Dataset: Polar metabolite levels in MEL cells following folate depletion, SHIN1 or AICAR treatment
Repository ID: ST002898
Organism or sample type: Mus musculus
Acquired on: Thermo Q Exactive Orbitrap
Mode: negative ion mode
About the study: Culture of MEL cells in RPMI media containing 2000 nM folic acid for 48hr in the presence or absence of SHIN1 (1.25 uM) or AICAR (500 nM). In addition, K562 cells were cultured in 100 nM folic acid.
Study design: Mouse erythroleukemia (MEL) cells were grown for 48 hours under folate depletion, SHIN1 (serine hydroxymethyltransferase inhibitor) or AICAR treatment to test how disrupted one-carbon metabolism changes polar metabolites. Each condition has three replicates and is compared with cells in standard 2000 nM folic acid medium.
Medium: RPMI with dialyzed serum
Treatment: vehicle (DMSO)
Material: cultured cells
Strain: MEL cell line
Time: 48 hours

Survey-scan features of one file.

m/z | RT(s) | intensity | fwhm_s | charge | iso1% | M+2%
127.076 | 134 | 2.0e5 | 6 | - | - | -
295.057 | 134 | 1.9e5 | 7 | - | - | -
237.040 | 134 | 1.9e5 | 7 | - | - | -
284.041 | 134 | 1.9e5 | 12 | - | - | -
482.253 | 134 | 1.8e5 | 35 | - | - | -
308.234 | 134 | 1.7e5 | 9 | - | - | -
225.003 | 134 | 1.6e5 | 9 | - | - | -
348.057 | 134 | 1.5e5 | 6 | - | - | -
331.067 | 134 | 1.5e5 | 13 | - | - | -
958.521 | 134 | 1.4e5 | 16 | 2 | 122 | -
330.046 | 134 | 1.4e5 | 9 | - | - | -
243.050 | 134 | 1.2e5 | 14 | - | - | -
482.119 | 134 | 1.2e5 | 6 | - | - | -
362.072 | 134 | 1.2e5 | 9 | - | - | -
145.087 | 134 | 1.2e5 | 6 | - | - | -
330.083 | 134 | 1.2e5 | 13 | - | - | -
386.073 | 134 | 1.2e5 | 13 | - | - | -
213.076 | 134 | 1.1e5 | 10 | - | - | -
353.062 | 134 | 1.1e5 | 9 | - | - | -
312.072 | 134 | 1.1e5 | 9 | - | - | -
318.082 | 134 | 9.5e4 | 10 | - | - | -
340.067 | 134 | 9.2e4 | 9 | - | - | -
310.056 | 134 | 8.3e4 | 23 | - | - | -
198.004 | 134 | 8.3e4 | 13 | - | - | -
728.561 | 134 | 8.2e4 | 62 | - | - | -
215.056 | 134 | 7.8e4 | 55 | - | - | -
222.040 | 134 | 7.7e4 | 12 | - | - | -
199.097 | 134 | 6.6e4 | 12 | - | - | -
874.622 | 134 | 6.3e4 | 78 | - | - | -
296.077 | 134 | 6.2e4 | 6 | - | - | -
370.078 | 134 | 6.0e4 | 17 | - | - | -
225.040 | 134 | 5.8e4 | 14 | - | - | -
159.030 | 136 | 8.3e5 | 14 | - | - | -
219.051 | 136 | 8.2e5 | 6 | - | - | -
405.084 | 136 | 7.9e5 | 6 | 1 | 16 | -
226.035 | 136 | 7.3e5 | 14 | - | - | -
272.077 | 136 | 6.4e5 | 7 | - | - | -
333.046 | 136 | 6.2e5 | 10 | 1 | 13 | -
298.056 | 136 | 5.3e5 | 12 | - | - | -
183.102 | 136 | 5.2e5 | 6 | - | - | -
244.046 | 136 | 4.9e5 | 7 | - | - | -
483.116 | 136 | 4.7e5 | 9 | 1 | 22 | -
183.030 | 136 | 4.5e5 | 9 | - | - | -
199.024 | 136 | 4.3e5 | 16 | - | - | -
254.697 | 136 | 4.2e5 | 9 | 3 | 27 | -
211.036 | 136 | 4.0e5 | 9 | - | - | -
223.036 | 136 | 3.6e5 | 13 | - | - | -
319.067 | 136 | 2.9e5 | 6 | - | - | -
157.087 | 136 | 2.8e5 | 6 | - | - | -
247.045 | 136 | 2.8e5 | 6 | - | - | -
421.079 | 136 | 2.7e5 | 7 | - | - | -
151.999 | 136 | 2.6e5 | 10 | - | - | -
242.067 | 136 | 2.6e5 | 9 | - | - | -
207.012 | 136 | 2.5e5 | 13 | - | - | -
344.062 | 136 | 2.4e5 | 10 | - | - | -
376.088 | 136 | 2.4e5 | 7 | - | - | -
526.164 | 136 | 2.4e5 | 6 | - | - | -
323.107 | 136 | 2.1e5 | 6 | - | - | -
265.046 | 136 | 2.1e5 | 10 | - | - | -
263.076 | 136 | 2.0e5 | 7 | - | - | -
404.085 | 136 | 2.0e5 | 9 | - | - | -
209.093 | 136 | 1.9e5 | 7 | - | - | -
155.035 | 136 | 1.9e5 | 9 | - | - | -
224.056 | 136 | 1.8e5 | 12 | - | - | -
154.087 | 136 | 1.8e5 | 7 | - | - | -
271.045 | 136 | 1.8e5 | 12 | - | - | -
300.072 | 136 | 1.7e5 | 9 | - | - | -
215.092 | 136 | 1.7e5 | 7 | - | - | -
283.057 | 136 | 1.6e5 | 9 | - | - | -
439.099 | 136 | 1.6e5 | 6 | - | - | -
278.088 | 136 | 1.5e5 | 4 | - | - | -
383.230 | 136 | 1.5e5 | 6 | - | - | -
297.072 | 136 | 1.4e5 | 14 | - | - | -
414.067 | 136 | 1.4e5 | 32 | - | - | -
344.035 | 136 | 1.4e5 | 9 | - | - | -
378.241 | 136 | 1.3e5 | 9 | - | - | -
290.051 | 136 | 1.3e5 | 9 | - | - | -
398.073 | 136 | 1.3e5 | 6 | - | - | -
355.078 | 136 | 1.2e5 | 7 | - | - | -
307.067 | 136 | 1.2e5 | 22 | - | - | -
227.067 | 136 | 1.1e5 | 7 | - | - | -
192.030 | 136 | 1.1e5 | 6 | - | - | -
363.057 | 136 | 1.0e5 | 19 | - | - | -
301.056 | 136 | 9.8e4 | 19 | - | - | -
285.072 | 136 | 9.7e4 | 10 | - | - | -
213.040 | 136 | 9.3e4 | 13 | - | - | -
180.030 | 136 | 9.3e4 | 19 | - | - | -
284.077 | 136 | 9.0e4 | 13 | - | - | -
139.040 | 136 | 8.4e4 | 12 | - | - | -
313.067 | 136 | 8.4e4 | 9 | - | - | -
301.067 | 136 | 7.8e4 | 19 | - | - | -
194.046 | 136 | 7.8e4 | 20 | - | - | -
185.082 | 136 | 7.8e4 | 25 | - | - | -
136.040 | 136 | 7.5e4 | 20 | - | - | -
125.024 | 136 | 7.5e4 | 36 | - | - | -
285.126 | 136 | 7.1e4 | 7 | - | - | -
252.051 | 136 | 7.1e4 | 14 | - | - | -
293.078 | 136 | 6.8e4 | 9 | - | - | -
201.076 | 136 | 6.7e4 | 35 | - | - | -
372.057 | 136 | 6.7e4 | 13 | - | - | -
149.060 | 136 | 6.5e4 | 14 | - | - | -
360.093 | 136 | 5.8e4 | 9 | - | - | -
360.057 | 137 | 4.2e5 | 20 | - | - | -
241.144 | 137 | 3.6e5 | 6 | - | - | -
274.056 | 137 | 2.4e5 | 23 | - | - | -
320.062 | 137 | 1.5e5 | 22 | - | - | -
130.051 | 137 | 1.1e5 | 92 | - | - | -
281.077 | 137 | 8.7e4 | 29 | - | - | -
443.094 | 137 | 6.3e4 | 20 | - | - | -
234.061 | 139 | 7.3e5 | 23 | 1 | 11 | -
202.108 | 139 | 2.0e5 | 23 | - | - | -
240.015 | 139 | 7.8e4 | 9 | - | - | -
94.993 | 139 | 6.8e4 | 114 | - | - | -
417.115 | 139 | 6.5e4 | 23 | - | - | -
329.051 | 140 | 4.2e5 | 16 | 1 | 14 | -
128.011 | 140 | 1.5e5 | 14 | - | - | -
383.073 | 140 | 5.9e4 | 27 | - | - | -
145.014 | 141 | 8.9e5 | 13 | - | - | -
87.045 | 141 | 1.9e5 | 12 | - | - | -
244.013 | 141 | 8.3e4 | 20 | - | - | -
361.060 | 141 | 6.5e4 | 17 | - | - | -
271.009 | 143 | 9.9e4 | 10 | - | - | -
259.082 | 143 | 8.6e4 | 19 | - | - | -
303.035 | 144 | 8.9e5 | 16 | 1 | 12 | -
241.035 | 144 | 8.0e5 | 16 | 1 | 11 | -
215.019 | 144 | 4.5e5 | 33 | 1 | 11 | -
257.030 | 144 | 2.7e5 | 23 | - | - | -
129.055 | 144 | 1.8e5 | 25 | - | - | -
154.051 | 144 | 1.3e5 | 45 | - | - | -
185.056 | 144 | 9.3e4 | 20 | - | - | -
331.078 | 144 | 8.3e4 | 17 | - | - | -
93.034 | 144 | 6.2e4 | 10 | - | - | -
194.905 | 144 | 6.2e4 | 37 | - | - | -
201.040 | 146 | 5.4e5 | 22 | 1 | 9 | -
212.056 | 146 | 4.7e5 | 23 | 1 | 10 | -
108.009 | 146 | 1.3e5 | 10 | - | - | -
263.040 | 146 | 1.1e5 | 33 | - | - | -
154.947 | 146 | 7.2e4 | 33 | - | - | -
164.035 | 146 | 6.5e4 | 29 | - | - | -
130.998 | 147 | 5.4e5 | 12 | - | - | -
169.014 | 147 | 2.7e5 | 29 | - | - | -
326.051 | 147 | 2.5e5 | 27 | 1 | 15 | -
217.035 | 147 | 2.4e5 | 25 | - | - | -
329.062 | 147 | 1.2e5 | 22 | - | - | -
185.045 | 147 | 1.2e5 | 22 | - | - | -
153.019 | 147 | 8.1e4 | 32 | - | - | -
185.009 | 149 | 6.0e5 | 14 | 1 | 9 | -
213.963 | 149 | 3.8e5 | 10 | - | - | -
121.040 | 149 | 2.7e5 | 16 | - | - | -
199.007 | 149 | 1.7e5 | 14 | - | - | -
112.985 | 149 | 1.5e5 | 12 | - | - | -
451.089 | 149 | 8.0e4 | 35 | - | - | -
139.051 | 150 | 7.4e5 | 13 | 1 | 7 | -
293.051 | 150 | 6.3e5 | 29 | 1 | 11 | -
149.035 | 150 | 6.3e4 | 23 | - | - | -
146.062 | 150 | 6.1e4 | 9 | - | - | -
167.046 | 152 | 9.0e5 | 17 | 1 | 11 | -
197.056 | 152 | 7.5e5 | 16 | 1 | 11 | -
173.056 | 152 | 4.3e5 | 12 | - | - | -
302.051 | 152 | 3.8e5 | 66 | - | - | -
300.083 | 152 | 2.3e5 | 17 | - | - | -
196.061 | 152 | 2.1e5 | 22 | - | - | -
170.009 | 152 | 1.6e5 | 17 | - | - | -
226.108 | 152 | 1.0e5 | 20 | - | - | -
152.022 | 152 | 7.7e4 | 14 | - | - | -
126.056 | 152 | 7.1e4 | 20 | - | - | -
317.051 | 153 | 3.4e5 | 17 | - | - | -
125.072 | 153 | 1.2e5 | 19 | - | - | -
151.040 | 154 | 5.9e5 | 10 | 1 | 10 | -
273.061 | 154 | 3.6e5 | 23 | 1 | 15 | -
261.025 | 154 | 2.0e5 | 32 | - | - | -
123.020 | 154 | 1.8e5 | 14 | - | - | -
135.056 | 154 | 1.7e5 | 13 | - | - | -
146.046 | 154 | 1.5e5 | 16 | - | - | -
390.067 | 154 | 1.2e5 | 22 | - | - | -
136.016 | 154 | 1.2e5 | 10 | - | - | -
179.011 | 154 | 9.6e4 | 12 | - | - | -
356.062 | 154 | 9.3e4 | 59 | - | - | -
381.067 | 154 | 9.1e4 | 24 | - | - | -
301.020 | 154 | 8.3e4 | 14 | - | - | -
137.024 | 154 | 8.3e4 | 24 | - | - | -
171.012 | 156 | 7.2e5 | 14 | 1 | 9 | -
143.035 | 156 | 6.4e5 | 13 | - | - | -
213.004 | 156 | 6.2e5 | 13 | 1 | 11 | -
113.024 | 156 | 2.9e5 | 16 | - | - | -
227.031 | 156 | 1.3e5 | 23 | - | - | -
166.038 | 156 | 1.2e5 | 13 | - | - | -
259.009 | 156 | 1.0e5 | 10 | - | - | -
427.099 | 156 | 6.3e4 | 30 | - | - | -
232.046 | 157 | 7.8e5 | 16 | 1 | 9 | -
200.056 | 157 | 1.5e5 | 84 | - | - | -
244.082 | 157 | 1.4e5 | 22 | - | - | -
173.045 | 157 | 1.1e5 | 17 | - | - | -
131.071 | 157 | 1.0e5 | 27 | - | - | -
283.022 | 157 | 7.4e4 | 13 | - | - | -
258.920 | 157 | 7.3e4 | 35 | - | - | -
199.036 | 157 | 6.8e4 | 20 | - | - | -
187.024 | 159 | 7.9e5 | 20 | 1 | 9 | -
125.030 | 159 | 3.7e5 | 10 | - | - | -
155.082 | 159 | 2.4e5 | 14 | - | - | -
